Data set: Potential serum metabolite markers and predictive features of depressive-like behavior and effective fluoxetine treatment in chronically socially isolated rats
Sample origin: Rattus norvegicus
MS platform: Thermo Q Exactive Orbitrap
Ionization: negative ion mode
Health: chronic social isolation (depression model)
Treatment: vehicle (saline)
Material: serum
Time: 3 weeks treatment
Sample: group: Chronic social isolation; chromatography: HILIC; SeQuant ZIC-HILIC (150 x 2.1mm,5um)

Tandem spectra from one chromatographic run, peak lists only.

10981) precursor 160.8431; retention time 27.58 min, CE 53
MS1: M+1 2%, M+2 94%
strong (>30%): 160.8431
weak (<5%): 91.3271 81.7402 59.2382 117.1266 133.9036 63.5686 77.6609

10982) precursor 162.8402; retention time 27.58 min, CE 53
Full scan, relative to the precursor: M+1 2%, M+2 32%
strong (>30%): 162.8403
weak (<5%): 103.0132 101.0330 154.9890 74.9436

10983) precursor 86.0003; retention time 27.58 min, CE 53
strong (>30%): 86.0001
medium (5-30%): 73.7309

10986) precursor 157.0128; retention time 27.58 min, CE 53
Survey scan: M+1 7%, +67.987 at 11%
strong (>30%): 89.0250 70.9534 94.8133 94.8197 113.0106 71.7302 61.7046 55.1402 50.7044

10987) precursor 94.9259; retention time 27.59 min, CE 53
strong (>30%): 74.0629 64.6930 59.6689 53.8013 54.8866 56.5799

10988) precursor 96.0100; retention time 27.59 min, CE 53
strong (>30%): 68.0141 96.0103 50.0033
medium (5-30%): 65.2827 67.7519 77.2154

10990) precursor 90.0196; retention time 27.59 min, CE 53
strong (>30%): 66.2650 85.1303

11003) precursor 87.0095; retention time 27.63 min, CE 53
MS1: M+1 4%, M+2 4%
strong (>30%): 87.0094 65.8857 60.4517 56.2171 50.0492

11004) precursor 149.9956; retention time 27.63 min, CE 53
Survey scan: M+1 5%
strong (>30%): 86.5028 76.0801 71.2677 57.9837 62.2833

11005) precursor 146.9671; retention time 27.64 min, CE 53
strong (>30%): 61.9882
medium (5-30%): 89.0253
weak (<5%): 102.9498 139.0342 58.9248 89.0642

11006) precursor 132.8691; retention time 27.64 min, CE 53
strong (>30%): 132.8692
medium (5-30%): 98.5863 65.2616 51.3071 51.8370

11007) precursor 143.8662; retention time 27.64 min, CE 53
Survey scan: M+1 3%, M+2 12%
strong (>30%): 125.1661 84.2955 79.5005 65.1239 73.3554 114.9184 81.4678 55.1277 69.6472 50.5466

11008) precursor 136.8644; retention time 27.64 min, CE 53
strong (>30%): 93.0354 136.8644 77.1028

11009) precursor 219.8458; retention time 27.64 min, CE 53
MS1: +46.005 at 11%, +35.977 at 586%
strong (>30%): 219.8461 184.8772 183.0596 202.8884

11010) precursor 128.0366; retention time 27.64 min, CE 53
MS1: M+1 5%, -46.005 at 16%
strong (>30%): 125.6706 119.7227 70.7409 75.9317 85.5151 64.9722 50.7007

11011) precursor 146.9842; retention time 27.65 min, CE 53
strong (>30%): 61.9882
medium (5-30%): 89.0250 92.8947
weak (<5%): 68.0044 111.0356 54.9388

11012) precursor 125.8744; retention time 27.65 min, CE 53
strong (>30%): 61.3049 58.8082 64.3963 54.1489 55.3243 64.1659

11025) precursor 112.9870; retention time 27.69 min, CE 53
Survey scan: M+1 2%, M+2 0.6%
strong (>30%): 68.9957
weak (<5%): 104.2462

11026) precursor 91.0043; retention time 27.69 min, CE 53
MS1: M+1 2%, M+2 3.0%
strong (>30%): 53.9574

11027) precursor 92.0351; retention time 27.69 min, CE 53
strong (>30%): 92.0352
medium (5-30%): 76.0038 79.0286 75.0484

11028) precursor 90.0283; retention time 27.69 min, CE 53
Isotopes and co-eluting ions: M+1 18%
strong (>30%): 90.0284
medium (5-30%): 87.9088 65.4808 62.6336 52.2107

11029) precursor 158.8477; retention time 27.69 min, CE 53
strong (>30%): 158.8483 77.0906 98.8847 81.8977

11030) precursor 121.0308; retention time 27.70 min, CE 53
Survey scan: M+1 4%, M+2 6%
strong (>30%): 121.0310
medium (5-30%): 89.4784 51.2126 63.6490

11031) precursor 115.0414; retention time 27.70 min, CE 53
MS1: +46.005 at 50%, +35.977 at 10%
strong (>30%): 68.4931 110.7485 79.2269 87.4982 53.1621 53.4426

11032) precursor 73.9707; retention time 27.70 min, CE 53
strong (>30%): 59.3167 63.0198

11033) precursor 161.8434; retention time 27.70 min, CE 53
strong (>30%): 143.8658 91.9757 133.0888

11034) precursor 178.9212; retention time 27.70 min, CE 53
strong (>30%): 57.9754 51.3259 87.4936 93.6946 68.1530
medium (5-30%): 52.7331

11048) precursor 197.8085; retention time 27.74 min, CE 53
strong (>30%): 162.8403 197.8091
medium (5-30%): 160.8435 185.7871

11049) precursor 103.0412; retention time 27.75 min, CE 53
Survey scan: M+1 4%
strong (>30%): 73.0297 91.9746 59.0138 103.0402 55.9068

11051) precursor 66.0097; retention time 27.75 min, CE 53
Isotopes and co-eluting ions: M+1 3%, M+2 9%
strong (>30%): 66.0097
weak (<5%): 50.6918 53.2877

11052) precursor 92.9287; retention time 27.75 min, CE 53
strong (>30%): 85.2387 61.4988 75.0866 54.3496

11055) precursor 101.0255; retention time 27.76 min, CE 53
strong (>30%): 91.9742 79.4933 81.0969 75.8672 75.8729 50.5590

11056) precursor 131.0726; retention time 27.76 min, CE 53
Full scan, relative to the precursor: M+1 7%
strong (>30%): 131.0723 88.0713 112.9077 62.9797

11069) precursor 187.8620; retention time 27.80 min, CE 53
strong (>30%): 61.9883 141.8692 159.8796
medium (5-30%): 187.8627
weak (<5%): 71.8792

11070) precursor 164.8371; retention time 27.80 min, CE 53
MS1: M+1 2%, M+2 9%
strong (>30%): 164.8373
medium (5-30%): 91.9742 59.0983 159.0455 52.2970

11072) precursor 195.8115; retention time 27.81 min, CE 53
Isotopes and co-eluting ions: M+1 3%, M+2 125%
strong (>30%): 160.8431 195.8121
medium (5-30%): 128.9026 53.9442

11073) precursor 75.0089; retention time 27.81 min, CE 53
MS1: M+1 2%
strong (>30%): 75.0091

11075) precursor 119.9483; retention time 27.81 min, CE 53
strong (>30%): 61.9882
medium (5-30%): 88.5664 70.0654 54.9758 73.3428 59.4835

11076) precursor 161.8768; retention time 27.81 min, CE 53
strong (>30%): 143.8665 161.8770 77.0605 59.0185

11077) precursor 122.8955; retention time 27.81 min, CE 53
strong (>30%): 80.3671 97.2878 91.5010 70.0109

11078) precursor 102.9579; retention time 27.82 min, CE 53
strong (>30%): 59.0138 57.0341 97.0512

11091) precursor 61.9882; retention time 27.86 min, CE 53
strong (>30%): 61.9883

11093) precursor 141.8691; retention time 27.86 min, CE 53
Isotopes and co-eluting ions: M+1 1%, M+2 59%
strong (>30%): 141.8700 91.9756 110.2088 99.2127 53.4874

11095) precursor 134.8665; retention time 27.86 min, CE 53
strong (>30%): 134.8670
medium (5-30%): 102.4798 105.0646 85.6634 122.4850 84.7151 107.4453 57.1327 68.8721 89.3081

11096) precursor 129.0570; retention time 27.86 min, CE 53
strong (>30%): 68.7574 108.9386 113.1997 87.1361 126.4179 84.9441

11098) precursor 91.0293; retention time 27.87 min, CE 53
strong (>30%): 91.0294 61.8994 53.6952 52.8164 60.2461 57.8247

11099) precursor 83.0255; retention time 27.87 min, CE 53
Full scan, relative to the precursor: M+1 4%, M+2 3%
strong (>30%): 83.0256
medium (5-30%): 79.8245 51.1891 54.3394

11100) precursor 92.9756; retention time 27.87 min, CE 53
strong (>30%): 65.0144 84.3722 63.8612 74.2609 77.6600 59.3546 59.1266 57.7934 52.0140 51.0947

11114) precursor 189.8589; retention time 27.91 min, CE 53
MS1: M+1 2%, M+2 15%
strong (>30%): 61.9883 143.8661 161.8769
medium (5-30%): 189.8581 114.0644

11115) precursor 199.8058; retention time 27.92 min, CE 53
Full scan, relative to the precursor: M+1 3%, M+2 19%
strong (>30%): 199.8062 162.8408 164.8374
medium (5-30%): 57.0233

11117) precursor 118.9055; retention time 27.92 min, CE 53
strong (>30%): 99.0363 55.9571 69.9750 89.8640 94.8828 97.0952 68.0840 63.0006 83.0898 58.9562 115.9349 50.9179 69.9086 91.0675 90.0362 66.0625 102.9926 115.8722 69.0213 75.0268 59.9647 51.0379 62.0648
